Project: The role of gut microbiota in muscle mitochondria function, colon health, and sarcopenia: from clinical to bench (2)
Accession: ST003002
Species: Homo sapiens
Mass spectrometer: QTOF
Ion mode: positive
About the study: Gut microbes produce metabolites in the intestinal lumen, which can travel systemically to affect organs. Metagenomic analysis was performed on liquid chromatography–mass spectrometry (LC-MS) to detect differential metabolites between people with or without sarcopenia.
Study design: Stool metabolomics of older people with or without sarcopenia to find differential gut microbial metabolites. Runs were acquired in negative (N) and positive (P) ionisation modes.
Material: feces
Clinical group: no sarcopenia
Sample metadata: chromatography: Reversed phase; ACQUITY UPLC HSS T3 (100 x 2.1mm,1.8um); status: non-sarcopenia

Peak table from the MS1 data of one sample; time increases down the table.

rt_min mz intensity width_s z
1.81 780.295 4.9e2 2 -
1.81 286.036 4.5e2 3 -
1.81 279.018 4.5e2 3 -
1.81 390.652 3.5e2 5 -
1.81 268.126 3.2e2 4 -
1.81 326.117 3.0e2 3 -
1.82 118.066 3.2e2 2 -
1.83 136.039 4.2e2 10 -
1.83 170.129 3.6e2 2 -
1.83 267.130 3.3e2 3 -
1.84 334.197 3.2e2 3 -
1.84 285.144 7.9e2 4 -
1.84 144.048 4.3e2 3 -
1.85 211.105 9.7e2 5 -
1.85 563.222 2.7e2 2 -
1.85 133.105 2.6e2 3 -
1.86 167.057 8.9e2 4 -
1.86 407.152 4.0e2 3 -
1.86 390.185 3.7e2 2 -
1.86 254.102 3.2e2 2 -
1.86 162.054 2.9e2 4 -
1.87 265.079 1.1e3 3 -
1.87 151.062 7.4e2 3 -
1.87 256.128 6.0e2 3 -
1.87 230.113 5.1e2 3 -
1.87 117.055 4.0e2 2 -
1.88 154.050 1.2e3 7 -
1.88 255.132 9.4e2 3 -
1.88 341.156 8.6e2 3 -
1.88 244.118 7.8e2 4 -
1.88 238.117 5.0e2 2 -
1.88 284.111 4.6e2 2 -
1.88 161.011 3.6e2 7 -
1.88 227.101 2.4e2 3 -
1.89 225.122 8.8e2 4 -
1.89 283.126 6.4e2 5 -
1.89 74.060 5.8e2 5 -
1.89 84.045 5.2e2 7 -
1.89 318.164 3.6e2 3 -
1.89 81.070 3.6e2 4 -
1.89 95.049 2.7e2 2 -
1.89 247.111 6.1e2 8 -
1.89 362.192 5.6e2 4 -
1.89 197.128 5.2e2 5 -
1.89 139.075 4.0e2 3 -
1.89 387.126 3.5e2 2 -
1.90 231.084 1.0e3 4 -
1.90 81.034 4.6e2 6 -
1.90 141.005 3.6e2 6 -
1.90 377.105 3.4e2 2 -
1.91 249.127 1.2e3 4 -
1.91 112.953 6.5e2 69 -
1.91 331.197 4.2e2 2 -
1.91 331.949 3.8e2 12 -
1.92 229.155 1.2e3 4 -
1.92 136.075 5.4e2 10 -
1.92 304.185 3.8e2 9 -
1.92 111.044 3.7e2 4 -
1.92 236.092 3.5e2 3 -
1.92 71.953 3.1e2 9 -
1.92 171.113 2.9e2 4 -
1.93 290.170 9.5e2 4 -
1.93 277.126 8.9e2 3 -
1.93 255.143 7.9e2 2 -
1.93 267.128 6.4e2 5 -
1.93 390.653 4.7e2 8 -
1.93 70.992 3.0e2 3 -
1.93 163.122 2.9e2 4 -
1.93 100.973 2.4e2 3 -
1.94 237.123 1.3e3 5 -
1.94 317.181 5.4e2 7 -
1.94 91.015 2.8e2 4 -
1.94 69.516 9.5e2 4 -
1.94 213.008 5.5e2 3 -
1.94 284.125 5.1e2 3 -
1.94 398.140 3.4e2 2 -
1.94 78.023 3.1e2 7 -
1.95 201.017 8.7e2 4 -
1.95 297.111 8.3e2 3 -
1.95 182.066 7.6e2 3 -
1.95 280.047 6.1e2 3 -
1.95 104.993 4.9e2 44 -
1.95 72.045 4.5e2 2 -
1.95 302.171 3.2e2 3 -
1.96 214.016 8.3e2 3 -
1.96 282.192 5.6e2 3 -
1.96 187.976 3.1e2 3 -
1.96 295.011 2.9e2 2 -
1.97 112.991 5.6e2 5 -
1.97 274.176 3.9e2 2 -
1.97 55.055 3.5e2 4 -
1.98 142.954 3.2e2 4 -
1.98 269.112 3.0e2 3 -
1.99 260.160 1.0e3 4 -
1.99 194.104 7.4e2 3 -
1.99 115.953 3.8e2 11 -
1.99 118.086 3.4e2 3 -
1.99 100.944 3.3e2 12 -
1.99 136.922 2.9e2 8 -
1.99 451.178 2.7e2 3 -
2.00 234.129 4.7e2 2 -
2.00 81.070 3.7e2 6 -
2.00 347.131 3.0e2 2 -
2.00 96.962 2.9e2 11 -
2.01 253.152 1.1e3 3 -
2.01 81.017 3.8e2 18 -
2.01 111.044 3.3e2 3 -
2.01 190.050 3.2e2 3 -
2.01 61.527 2.4e2 3 -
2.02 160.097 1.1e3 3 -
2.02 233.079 4.5e2 2 -
2.02 197.128 3.4e2 5 -
2.03 277.191 8.4e2 4 -
2.03 332.181 8.0e2 4 -
2.03 247.111 5.0e2 6 -
2.03 283.124 4.7e2 5 -
2.03 89.060 4.5e2 2 -
2.03 84.045 4.1e2 4 -
2.04 223.108 8.0e2 4 -
2.04 450.280 6.3e2 3 -
2.04 289.126 6.1e2 4 -
2.04 299.092 8.0e2 4 -
2.04 340.067 4.2e2 2 -
2.04 116.035 4.0e2 2 -
2.04 69.070 3.3e2 5 -
2.05 492.138 1.0e3 2 -
2.05 493.146 7.6e2 2 -
2.05 128.002 6.9e2 3 -
2.05 98.024 5.5e2 3 -
2.05 274.037 5.3e2 2 -
2.05 315.064 3.8e2 2 -
2.06 239.091 1.2e3 3 -
2.06 111.526 1.0e3 3 -
2.06 264.082 7.8e2 3 -
2.06 70.030 7.2e2 4 -
2.06 316.107 6.0e2 3 -
2.06 318.086 5.7e2 3 -
2.06 269.150 4.8e2 4 -
2.06 200.023 3.6e2 25 -
2.06 67.055 3.0e2 2 -
2.06 94.041 2.9e2 7 -
2.06 302.109 2.7e2 2 -
2.07 124.076 5.5e2 4 -
2.07 72.045 5.2e2 4 -
2.07 278.187 4.9e2 3 -
2.07 368.225 3.8e2 9 -
2.08 153.979 5.3e2 56 -
2.08 56.966 3.1e2 8 -
2.08 391.207 5.9e2 5 -
2.08 348.176 5.4e2 2 -
2.08 196.097 4.6e2 6 -
2.08 269.185 4.1e2 2 -
2.08 101.008 3.0e2 3 -
2.09 224.114 4.5e2 3 -
2.09 190.988 2.5e2 3 -
2.10 253.118 7.6e2 4 -
2.10 345.213 5.8e2 3 -
2.10 204.069 4.6e2 2 -
2.10 193.097 4.2e2 3 -
2.11 409.146 7.1e2 3 -
2.11 69.995 6.4e2 76 -
2.11 319.130 5.7e2 5 -
2.11 223.144 4.5e2 7 -
2.11 209.128 3.4e2 4 -
2.11 136.062 3.4e2 6 -
2.11 158.938 3.2e2 9 -
2.12 269.111 4.0e2 2 -
2.12 171.981 3.7e2 4 -
2.12 254.104 3.7e2 2 -
2.12 312.200 3.5e2 2 -
2.12 96.962 3.0e2 6 -
2.13 158.081 1.1e3 3 -
2.13 407.151 7.2e2 2 -
2.13 280.129 6.7e2 5 -
2.13 61.527 3.9e2 3 -
2.13 133.928 2.6e2 4 -
2.13 293.063 1.1e3 3 -
2.13 416.212 3.1e2 2 -
2.14 331.949 3.1e2 18 -
2.15 294.145 8.5e2 3 -
2.15 206.118 8.0e2 3 -
2.15 375.187 6.1e2 9 -
2.15 272.937 3.6e2 15 -
2.16 225.123 5.0e2 3 -
2.16 132.958 3.1e2 8 -
2.17 348.176 3.4e2 3 -
2.17 107.967 3.0e2 7 -
2.17 215.990 2.5e2 5 -
2.18 185.165 3.8e2 3 -
2.18 465.193 3.4e2 3 -
2.18 136.922 3.3e2 14 -
2.18 171.981 2.8e2 5 -
2.18 173.165 1.1e3 3 -
2.18 238.071 2.6e2 4 -
2.19 331.197 7.0e2 3 -
2.19 97.065 2.9e2 6 -
2.20 304.186 4.8e2 5 -
2.20 162.055 4.2e2 2 -
2.20 187.094 3.0e2 2 -
2.21 103.039 1.1e3 3 -
